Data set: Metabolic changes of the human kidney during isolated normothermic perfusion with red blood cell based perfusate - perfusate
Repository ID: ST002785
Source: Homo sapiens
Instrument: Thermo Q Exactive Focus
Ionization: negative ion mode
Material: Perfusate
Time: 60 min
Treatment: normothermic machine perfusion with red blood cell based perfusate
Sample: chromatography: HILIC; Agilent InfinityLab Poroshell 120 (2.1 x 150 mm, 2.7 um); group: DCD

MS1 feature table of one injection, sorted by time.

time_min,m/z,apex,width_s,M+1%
2.04,295.227,5.0e4,2,-
2.04,131.010,4.9e4,3,-
2.04,197.154,4.4e4,3,-
2.04,126.905,4.4e4,10,-
2.05,248.973,2.1e5,32,-
2.05,169.123,1.8e5,4,-
2.05,271.228,1.4e5,4,-
2.05,269.212,8.6e4,4,-
2.05,299.259,8.3e4,2,-
2.05,201.149,8.3e4,3,-
2.05,183.139,8.2e4,3,-
2.05,155.108,7.0e4,6,-
2.05,163.040,5.2e4,4,-
2.05,228.963,4.9e4,12,-
2.05,137.072,4.0e4,17,-
2.05,249.113,3.9e4,3,-
2.05,241.144,3.7e4,5,-
2.05,134.936,3.4e4,3,-
2.06,217.144,4.9e4,4,-
2.06,311.222,3.5e4,7,-
2.06,221.104,1.7e5,33,-
2.06,215.129,7.1e4,4,-
2.06,235.120,4.9e4,33,-
2.06,356.171,4.4e4,3,-
2.06,236.105,3.7e4,2,-
2.07,329.152,2.1e5,4,23
2.07,153.868,7.2e4,10,-
2.07,155.866,5.3e4,10,-
2.07,319.152,4.9e4,10,-
2.07,178.844,4.9e4,4,-
2.07,167.108,3.9e4,6,-
2.07,228.033,3.5e4,4,-
2.07,180.842,5.6e4,5,-
2.07,127.001,4.7e4,12,-
2.07,575.467,4.5e4,7,-
2.07,447.348,3.8e4,8,-
2.07,182.825,3.1e4,5,-
2.08,169.834,8.9e4,31,-
2.08,196.903,8.3e4,18,-
2.08,167.837,7.6e4,13,-
2.08,243.196,6.3e4,5,-
2.08,171.832,5.1e4,33,-
2.08,213.149,4.7e4,8,-
2.08,241.181,3.9e4,7,-
2.08,237.061,3.9e4,5,-
2.08,208.790,3.7e4,6,-
2.08,125.900,3.7e4,6,-
2.08,140.872,4.7e4,8,-
2.08,380.969,4.1e4,5,-
2.08,231.802,4.1e4,14,-
2.08,378.971,3.4e4,7,-
2.08,185.045,3.2e4,2,-
2.09,362.040,1.2e5,13,-
2.09,136.877,7.9e4,11,-
2.09,192.078,3.9e4,26,-
2.09,187.051,3.7e4,33,-
2.09,204.132,3.2e4,5,-
2.10,138.875,9.0e4,11,-
2.10,191.107,3.4e4,17,-
2.10,147.056,3.1e4,54,-
2.10,335.022,5.9e4,24,-
2.10,596.497,5.0e4,8,-
2.10,183.102,3.6e4,11,-
2.10,178.815,3.5e4,6,-
2.10,232.801,3.5e4,4,-
2.11,143.063,3.8e4,2,-
2.13,593.478,7.1e4,9,44
2.13,230.801,5.1e4,14,-
2.13,169.086,3.8e4,61,-
2.13,228.803,3.8e4,10,-
2.13,125.900,3.1e4,5,-
2.13,595.494,1.3e5,8,-
2.14,244.138,3.4e4,6,-
2.15,101.061,2.5e5,15,-
2.15,548.182,1.0e5,7,29
2.15,173.118,6.3e4,36,-
2.15,139.076,6.2e4,11,-
2.15,539.431,3.7e4,8,-
2.15,135.045,3.2e4,9,-
2.15,192.911,1.0e5,36,-
2.15,279.960,3.2e4,37,-
2.16,316.889,9.5e4,47,-
2.16,185.118,2.1e5,23,14
2.16,234.802,4.9e4,11,-
2.16,232.801,4.0e4,7,-
2.16,165.092,3.3e4,11,-
2.18,201.113,6.7e4,57,-
2.19,301.050,4.5e4,24,-
2.19,127.076,3.9e4,19,-
2.20,138.056,3.7e4,23,-
2.21,259.028,5.6e4,27,-
2.21,398.971,5.0e4,20,-
2.22,257.051,3.5e4,24,-
2.24,131.061,3.0e4,48,-
2.26,207.089,4.5e4,26,-
2.26,370.169,3.1e4,13,-
2.27,159.048,7.7e4,19,-
2.27,114.100,3.0e4,21,-
2.29,136.034,2.9e5,13,-
2.30,136.028,7.8e4,12,-
